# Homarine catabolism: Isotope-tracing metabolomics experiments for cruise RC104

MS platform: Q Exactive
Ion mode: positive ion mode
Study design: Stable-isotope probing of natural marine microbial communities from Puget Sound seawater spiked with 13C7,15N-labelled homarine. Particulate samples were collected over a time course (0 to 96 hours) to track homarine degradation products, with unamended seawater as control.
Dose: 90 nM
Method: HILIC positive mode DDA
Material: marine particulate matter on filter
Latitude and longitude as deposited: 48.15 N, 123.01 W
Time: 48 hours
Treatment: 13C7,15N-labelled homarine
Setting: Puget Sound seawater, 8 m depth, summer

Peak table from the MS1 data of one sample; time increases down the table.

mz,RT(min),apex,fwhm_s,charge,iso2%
745.0915,11.44,1.8e4,53,-,-
194.0699,11.44,1.5e4,18,-,-
211.9776,11.44,1.4e4,31,-,-
871.5751,11.44,1.4e4,9,-,-
439.0129,11.44,1.3e4,13,-,-
214.0171,11.44,1.3e4,22,-,-
184.0732,11.44,1.3e4,15,-,-
197.0037,11.44,1.2e4,16,-,-
221.9636,11.44,1.2e4,12,-,-
73.5324,11.46,6.0e4,142,-,-
153.9838,11.46,4.8e4,73,-,-
359.5081,11.46,3.0e4,36,-,-
125.1073,11.46,2.4e4,12,-,-
213.9811,11.46,2.1e4,44,-,-
174.0104,11.46,2.0e4,28,-,-
260.9866,11.46,1.9e4,59,-,-
737.1028,11.46,1.7e4,15,-,-
185.9804,11.48,7.2e4,60,-,-
601.0177,11.48,3.0e4,9,-,-
176.9915,11.48,3.0e4,43,-,-
600.0194,11.48,2.4e4,20,-,-
223.9542,11.48,2.4e4,44,-,-
602.0163,11.48,2.0e4,16,-,-
128.9831,11.48,2.0e4,54,-,-
186.9645,11.48,1.7e4,67,-,-
603.0147,11.48,1.5e4,32,-,-
140.0817,11.48,1.4e4,26,-,-
725.0478,11.48,1.4e4,12,-,-
609.0063,11.48,1.2e4,16,-,-
486.9730,11.48,1.1e4,15,-,-
221.9570,11.50,7.4e4,65,-,-
156.9774,11.50,7.0e4,62,-,-
60.0581,11.50,6.7e4,68,-,-
182.9703,11.50,3.6e4,64,-,-
117.9546,11.50,3.5e4,30,-,-
186.9711,11.50,3.0e4,36,-,-
167.9575,11.50,2.3e4,38,-,-
133.9680,11.50,2.2e4,26,-,-
187.9841,11.50,2.1e4,26,-,-
260.1138,11.50,2.0e4,15,-,-
84.0578,11.50,2.0e4,15,-,-
258.9896,11.50,1.4e4,28,-,-
230.0786,11.50,1.1e4,16,-,-
184.9673,11.52,3.6e4,60,-,-
367.4969,11.52,3.6e4,37,-,-
130.0975,11.52,3.2e4,10,-,-
76.0763,11.52,2.8e4,7,-,-
142.0097,11.52,2.6e4,24,-,-
608.0081,11.52,1.8e4,40,-,-
288.9404,11.52,1.6e4,17,-,-
195.0067,11.52,1.4e4,50,-,-
146.0095,11.52,1.0e4,8,-,-
162.0147,11.52,9.8e3,8,-,-
168.9539,11.55,6.8e4,64,-,-
174.9879,11.55,3.7e4,66,-,-
185.9871,11.55,2.6e4,35,-,-
115.0589,11.55,2.6e4,17,-,-
95.5459,11.55,2.6e4,85,-,-
295.9271,11.55,2.3e4,26,-,-
99.9802,11.55,1.9e4,43,-,-
263.9322,11.55,1.9e4,30,-,-
202.0406,11.55,1.8e4,37,-,-
174.0039,11.55,1.5e4,61,-,-
279.9029,11.55,1.4e4,8,-,-
254.9007,11.55,1.4e4,16,-,-
160.9768,11.55,1.3e4,28,-,-
279.9497,11.55,1.3e4,12,-,-
163.0115,11.55,1.3e4,20,-,-
135.1015,11.55,1.1e4,16,-,-
147.0682,11.55,9.4e3,14,-,-
120.0656,11.57,7.0e4,33,-,-
185.0307,11.57,6.9e4,27,-,-
267.9263,11.57,2.3e4,17,-,-
313.8825,11.57,2.1e4,15,-,-
200.9620,11.57,2.1e4,27,-,-
277.9059,11.57,1.3e4,19,-,-
293.9299,11.60,5.8e4,14,-,-
301.9058,11.60,3.9e4,15,1,69
200.0434,11.60,3.7e4,36,-,-
265.9292,11.60,3.6e4,12,-,-
293.9235,11.60,3.1e4,25,-,-
277.9525,11.60,2.8e4,12,-,-
252.9036,11.60,2.7e4,14,-,-
145.0009,11.60,2.2e4,35,-,-
250.9065,11.60,2.2e4,27,-,-
315.8796,11.60,2.1e4,14,-,-
275.9554,11.60,2.1e4,32,-,-
305.9066,11.60,2.0e4,12,-,-
299.9086,11.60,1.9e4,25,-,-
307.9037,11.60,1.7e4,5,-,-
188.9681,11.60,1.6e4,24,-,-
189.0274,11.60,1.1e4,7,-,-
257.9893,11.62,5.8e4,7,-,-
259.9865,11.62,4.2e4,10,-,-
198.9649,11.62,3.4e4,13,-,-
294.8846,11.62,2.9e4,7,-,-
160.0177,11.62,2.8e4,31,-,-
220.1177,11.62,2.6e4,17,-,-
232.9404,11.62,2.0e4,7,-,-
218.9600,11.62,1.8e4,7,-,-
303.9094,11.62,1.6e4,17,-,-
292.8874,11.62,1.5e4,7,-,-
121.0761,11.62,1.4e4,25,-,-
146.0811,11.62,1.2e4,26,-,-
286.9763,11.64,3.1e4,7,-,-
216.9715,11.64,2.7e4,8,-,-
216.9629,11.64,2.6e4,7,-,-
218.1385,11.64,2.1e4,21,-,-
234.9375,11.64,1.7e4,7,-,-
262.9499,11.64,1.4e4,8,-,-
236.1490,11.64,1.3e4,39,-,-
234.9733,11.64,1.1e4,5,-,-
117.1137,11.66,7.1e4,7,-,-
214.9744,11.66,6.2e4,7,-,-
242.0202,11.66,4.5e4,7,-,-
155.0871,11.66,4.2e4,5,-,-
242.9866,11.66,3.4e4,8,-,-
194.0774,11.66,2.7e4,11,-,-
296.0462,11.66,2.3e4,15,-,-
184.0370,11.66,2.1e4,20,-,-
288.9735,11.66,2.0e4,5,-,-
68.0502,11.66,1.7e4,73,-,-
180.9989,11.66,1.2e4,5,-,-
226.1588,11.66,1.2e4,154,-,-
123.0491,11.68,4.7e4,47,-,-
129.1023,11.68,4.4e4,75,-,-
138.0274,11.68,2.7e4,132,-,-
140.0668,11.68,2.6e4,65,-,-
439.9939,11.68,2.6e4,22,-,-
179.0539,11.68,2.1e4,19,-,-
303.1184,11.68,1.6e4,9,-,-
215.1454,11.68,1.6e4,28,-,-
139.9723,11.68,1.1e4,12,-,-
275.1234,11.68,1.1e4,9,-,-
354.9773,11.68,9.8e3,17,-,-
500.9476,11.68,8.2e3,32,-,-
275.0709,11.71,7.4e4,15,-,-
241.0188,11.71,7.0e4,43,-,-
158.1651,11.71,5.5e4,127,-,-
112.0759,11.71,5.5e4,40,-,-
396.9698,11.71,5.0e4,42,1,43
204.1230,11.71,4.8e4,19,-,-
199.0059,11.71,4.7e4,164,-,-
156.9841,11.71,4.5e4,21,-,-
271.0078,11.71,3.4e4,35,-,-
233.9803,11.71,3.3e4,39,-,-
101.0255,11.71,3.3e4,172,-,-
206.1022,11.71,3.2e4,20,-,-
151.0352,11.71,2.1e4,53,-,-
498.9500,11.71,1.8e4,22,-,-
396.3944,11.71,1.6e4,85,-,-
129.0659,11.71,1.5e4,22,-,-
178.0825,11.71,1.3e4,25,-,-
106.0379,11.71,1.3e4,53,-,-
100.0397,11.71,1.2e4,33,-,-
288.0347,11.71,1.1e4,6,-,-
189.0178,11.71,1.0e4,7,-,-
261.1432,11.71,9.6e3,11,-,-
318.1118,11.73,7.5e4,169,-,-
202.1073,11.73,5.9e4,22,-,-
230.0443,11.73,4.8e4,12,-,-
284.9877,11.73,4.5e4,165,-,-
158.0148,11.73,4.2e4,88,-,-
156.9906,11.73,4.2e4,90,-,-
227.0180,11.73,4.1e4,158,-,-
201.0389,11.73,3.8e4,164,-,-
501.9134,11.73,2.4e4,22,-,-
542.9400,11.73,2.4e4,26,1,-
185.0259,11.73,1.9e4,43,-,-
128.0707,11.73,1.5e4,39,-,-
172.1160,11.73,1.5e4,71,-,-
259.0079,11.73,1.4e4,32,-,-
280.0019,11.73,1.3e4,35,-,-
332.0750,11.73,1.2e4,14,-,-
234.0694,11.73,1.2e4,9,-,-
329.9640,11.73,1.1e4,36,-,-
137.0559,11.73,1.0e4,113,-,-
234.1850,11.73,8.5e3,7,-,-
392.2873,11.73,8.1e3,26,-,-
437.9964,11.75,5.1e4,36,1,-
140.0042,11.75,4.8e4,104,-,-
95.0495,11.75,2.8e4,18,-,-
496.9171,11.75,2.4e4,39,-,-
215.0888,11.75,2.2e4,32,-,-
168.0253,11.75,1.8e4,25,-,-
134.0812,11.75,1.7e4,12,-,-
109.0763,11.75,1.6e4,44,-,-
236.0738,11.75,1.4e4,75,-,-
246.9815,11.75,1.3e4,18,-,-
320.1091,11.75,1.2e4,53,-,-
648.8847,11.75,1.2e4,43,-,-
201.0749,11.75,1.2e4,24,-,-
240.9857,11.75,1.1e4,8,-,-
234.1335,11.75,9.3e3,20,-,-
83.0151,11.77,4.5e4,169,-,-
67.0423,11.77,3.0e4,129,-,-
414.9803,11.77,2.9e4,35,-,-
179.9967,11.77,2.3e4,42,-,-
141.0138,11.77,2.0e4,51,-,-
335.1331,11.77,1.9e4,20,-,-
